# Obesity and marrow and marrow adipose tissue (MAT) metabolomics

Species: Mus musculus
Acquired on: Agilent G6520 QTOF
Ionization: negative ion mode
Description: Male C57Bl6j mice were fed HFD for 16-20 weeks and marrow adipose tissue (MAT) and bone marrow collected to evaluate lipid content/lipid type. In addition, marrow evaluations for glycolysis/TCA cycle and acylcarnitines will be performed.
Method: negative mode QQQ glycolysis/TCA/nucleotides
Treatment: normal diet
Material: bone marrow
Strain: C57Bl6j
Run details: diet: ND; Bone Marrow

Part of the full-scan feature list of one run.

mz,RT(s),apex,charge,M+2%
729.541,120,2.0e3,-,-
584.366,120,1.9e3,-,-
712.522,120,1.9e3,-,-
469.225,120,1.9e3,-,-
872.671,120,1.9e3,-,-
714.533,120,1.9e3,-,-
716.532,120,1.8e3,-,-
771.554,120,1.8e3,-,-
419.335,120,1.7e3,-,-
560.473,120,1.7e3,-,-
834.568,120,1.6e3,-,-
710.485,120,1.5e3,-,-
267.237,120,1.5e3,-,-
451.236,120,1.5e3,-,-
222.100,120,1.4e3,-,-
628.346,120,1.4e3,-,-
478.297,120,1.4e3,-,-
493.142,120,1.3e3,-,-
169.089,120,1.2e3,-,-
717.526,120,1.2e3,-,-
524.284,120,1.1e3,-,-
723.506,121,5.5e3,-,-
642.492,121,5.5e3,1,-
582.375,121,5.4e3,-,-
701.536,121,5.3e3,1,59
869.623,121,5.2e3,1,-
627.479,121,5.1e3,-,-
654.538,121,5.0e3,-,-
892.609,121,4.9e3,1,46
704.607,121,4.8e3,-,-
838.560,121,4.6e3,1,-
722.508,121,4.5e3,-,-
808.639,121,4.4e3,-,-
752.546,121,4.3e3,-,-
767.542,121,4.1e3,-,-
836.550,121,4.0e3,1,-
409.233,121,4.0e3,-,-
657.514,121,3.9e3,-,-
728.550,121,3.9e3,-,-
659.504,121,3.7e3,1,-
789.558,121,3.6e3,-,-
721.487,121,3.6e3,-,-
750.551,121,3.5e3,-,-
480.314,121,3.5e3,1,-
812.548,121,3.5e3,1,-
385.188,121,3.5e3,-,-
732.540,121,3.5e3,-,-
541.367,121,3.3e3,-,-
365.246,121,3.2e3,-,-
341.308,121,3.2e3,-,-
618.582,121,3.1e3,-,-
718.551,121,3.1e3,-,-
371.069,121,3.1e3,1,-
626.351,121,3.0e3,-,-
652.529,121,3.0e3,-,-
784.581,121,3.0e3,1,-
557.324,121,2.9e3,-,-
676.506,121,2.8e3,-,-
315.291,121,2.8e3,-,-
703.523,121,2.7e3,-,-
850.599,121,2.7e3,1,-
558.472,121,2.7e3,-,-
774.558,121,2.6e3,-,-
586.483,121,2.6e3,-,-
695.463,121,2.6e3,-,-
298.277,121,2.5e3,-,-
123.014,121,2.5e3,-,-
748.529,121,2.5e3,-,-
544.454,121,2.5e3,-,-
707.500,121,2.4e3,-,-
401.342,121,2.4e3,-,-
583.365,121,2.3e3,-,-
741.528,121,2.3e3,-,-
624.559,121,2.3e3,-,-
798.567,121,2.3e3,-,-
706.493,121,2.3e3,-,-
603.508,121,2.2e3,-,-
733.523,121,2.2e3,-,-
753.520,121,2.1e3,-,-
461.360,121,2.1e3,-,-
552.331,121,2.1e3,-,-
553.504,121,2.1e3,-,-
387.276,121,2.0e3,-,-
522.496,121,2.0e3,-,-
631.491,121,2.0e3,-,-
375.205,121,2.0e3,-,-
810.547,121,1.9e3,-,-
411.197,121,1.9e3,-,-
620.599,121,1.9e3,-,-
529.290,121,1.7e3,-,-
163.067,121,1.7e3,-,-
508.475,121,1.7e3,-,-
431.236,121,1.7e3,-,-
373.055,121,1.7e3,-,-
731.529,121,1.6e3,-,-
324.294,121,1.6e3,-,-
418.115,121,1.6e3,-,-
363.222,121,1.5e3,-,-
438.284,121,1.5e3,-,-
575.330,121,1.5e3,-,-
